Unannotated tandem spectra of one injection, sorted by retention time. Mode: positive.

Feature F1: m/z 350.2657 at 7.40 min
mz[71.086]=3;mz[89.060]=4;mz[90.977]=7;mz[120.135]=4;mz[147.004]=6;mz[169.958]=4;mz[183.823]=4;mz[187.976]=4;mz[283.092]=9;mz[304.260]=79;mz[305.269]=19;mz[311.128]=16;mz[311.201]=5;mz[318.976]=4;mz[350.267]=100

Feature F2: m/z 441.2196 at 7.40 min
mz[59.061]=15;mz[90.977]=100;mz[167.868]=3;mz[170.968]=3;mz[238.954]=5;mz[274.243]=3;mz[327.226]=84;mz[328.236]=26;mz[373.232]=63;mz[374.243]=17

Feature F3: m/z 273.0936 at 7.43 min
mz[90.977]=1;mz[109.980]=1;mz[150.103]=6;mz[233.079]=3;mz[255.213]=1;mz[273.094]=100

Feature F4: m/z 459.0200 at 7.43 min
mz[87.930]=5;mz[90.977]=25;mz[94.128]=6;mz[120.989]=22;mz[201.157]=7;mz[211.961]=6;mz[255.058]=100;mz[256.064]=10;mz[269.934]=6;mz[323.050]=25;mz[327.230]=7;mz[383.318]=6;mz[405.897]=6

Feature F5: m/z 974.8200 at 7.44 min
mz[62.885]=5;mz[90.977]=55;mz[151.175]=6;mz[158.964]=56;mz[224.080]=6;mz[226.951]=100;mz[265.093]=6;mz[294.941]=11;mz[356.304]=5;mz[362.930]=9;mz[440.446]=5;mz[614.695]=6;mz[913.637]=6

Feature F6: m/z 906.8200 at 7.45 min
mz[56.916]=3;mz[69.934]=2;mz[89.115]=3;mz[90.919]=3;mz[90.977]=47;mz[105.128]=3;mz[158.964]=55;mz[182.994]=3;mz[226.951]=100;mz[294.942]=4;mz[362.932]=19;mz[405.941]=3;mz[430.918]=10;mz[465.062]=3;mz[618.564]=3

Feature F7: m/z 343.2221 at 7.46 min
mz[73.907]=3;mz[89.060]=6;mz[90.977]=14;mz[107.968]=11;mz[131.108]=3;mz[256.753]=3;mz[299.199]=16;mz[336.740]=3;mz[343.222]=100

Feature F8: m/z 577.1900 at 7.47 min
mz[90.977]=70;mz[93.039]=4;mz[158.966]=7;mz[173.184]=5;mz[327.226]=79;mz[328.234]=9;mz[373.231]=100;mz[374.242]=24

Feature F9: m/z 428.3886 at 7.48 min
mz[90.977]=18;mz[108.005]=7;mz[249.784]=6;mz[307.133]=6;mz[313.346]=6;mz[315.152]=5;mz[428.389]=100

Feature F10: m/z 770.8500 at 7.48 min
mz[90.976]=63;mz[158.964]=67;mz[226.931]=5;mz[226.951]=100;mz[227.957]=2;mz[294.938]=17;mz[362.928]=11;mz[430.919]=2

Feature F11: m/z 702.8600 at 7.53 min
mz[90.976]=75;mz[158.964]=70;mz[226.931]=6;mz[226.951]=100;mz[227.956]=2;mz[294.938]=15;mz[362.926]=9

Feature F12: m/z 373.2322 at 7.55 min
mz[90.977]=100;mz[158.965]=2;mz[170.965]=2;mz[306.088]=2;mz[327.226]=83;mz[328.229]=23;mz[373.235]=21

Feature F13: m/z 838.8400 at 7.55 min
mz[58.039]=2;mz[59.050]=4;mz[76.921]=3;mz[90.977]=50;mz[95.960]=2;mz[158.966]=60;mz[226.951]=100;mz[294.941]=5;mz[321.860]=3;mz[362.930]=5;mz[430.920]=5;mz[729.445]=3;mz[826.229]=3

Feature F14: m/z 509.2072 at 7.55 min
mz[71.086]=5;mz[89.060]=5;mz[90.976]=77;mz[158.966]=9;mz[186.870]=4;mz[327.226]=100;mz[328.234]=15;mz[373.232]=71;mz[374.241]=23;mz[424.426]=5

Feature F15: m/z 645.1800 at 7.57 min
mz[51.013]=5;mz[90.976]=59;mz[125.978]=6;mz[327.226]=72;mz[328.233]=14;mz[373.232]=100;mz[374.241]=11;mz[546.686]=7

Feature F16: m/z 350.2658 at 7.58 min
mz[90.977]=9;mz[94.089]=5;mz[115.027]=4;mz[147.005]=6;mz[304.260]=83;mz[305.268]=18;mz[311.128]=8;mz[350.266]=100

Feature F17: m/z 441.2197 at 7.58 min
mz[59.061]=19;mz[70.984]=4;mz[90.977]=96;mz[158.966]=6;mz[165.096]=4;mz[271.158]=9;mz[327.226]=100;mz[328.236]=20;mz[358.701]=4;mz[373.232]=76;mz[374.241]=21

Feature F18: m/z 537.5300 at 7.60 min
mz[90.977]=6;mz[127.009]=2;mz[128.955]=2;mz[229.284]=2;mz[281.294]=28;mz[282.283]=100;mz[283.282]=23;mz[299.305]=27;mz[300.310]=3;mz[313.915]=2;mz[401.270]=3;mz[435.759]=2

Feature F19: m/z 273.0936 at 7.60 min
mz[51.070]=1;mz[52.035]=1;mz[90.977]=1;mz[110.916]=1;mz[121.066]=1;mz[150.105]=5;mz[165.990]=1;mz[231.222]=1;mz[232.158]=1;mz[233.080]=3;mz[273.094]=100

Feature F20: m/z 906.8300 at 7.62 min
mz[60.078]=2;mz[90.976]=51;mz[91.057]=3;mz[109.960]=3;mz[158.964]=51;mz[226.951]=100;mz[227.957]=4;mz[228.960]=3;mz[294.942]=18;mz[310.211]=3;mz[362.889]=4;mz[362.932]=17;mz[430.918]=9;mz[522.506]=3

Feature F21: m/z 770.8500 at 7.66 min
mz[90.977]=56;mz[158.964]=59;mz[184.073]=4;mz[226.951]=100;mz[227.955]=4;mz[294.938]=8;mz[362.926]=13;mz[430.913]=4

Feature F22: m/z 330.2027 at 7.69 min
mz[83.060]=9;mz[90.976]=2;mz[124.087]=81;mz[125.071]=6;mz[125.090]=6;mz[148.087]=12;mz[165.113]=66;mz[166.097]=19;mz[166.117]=8;mz[190.097]=2;mz[207.124]=100;mz[208.128]=12;mz[226.877]=4;mz[230.140]=6;mz[231.123]=3;mz[244.888]=6;mz[266.873]=8;mz[284.883]=6

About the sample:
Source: Homo sapiens
Acquired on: Q Exactive
Preparation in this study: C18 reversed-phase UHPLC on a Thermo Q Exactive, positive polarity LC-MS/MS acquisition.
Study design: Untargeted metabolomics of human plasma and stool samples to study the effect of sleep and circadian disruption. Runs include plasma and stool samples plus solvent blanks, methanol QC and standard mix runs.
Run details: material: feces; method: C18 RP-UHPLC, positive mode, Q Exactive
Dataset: ONR HumanStudy
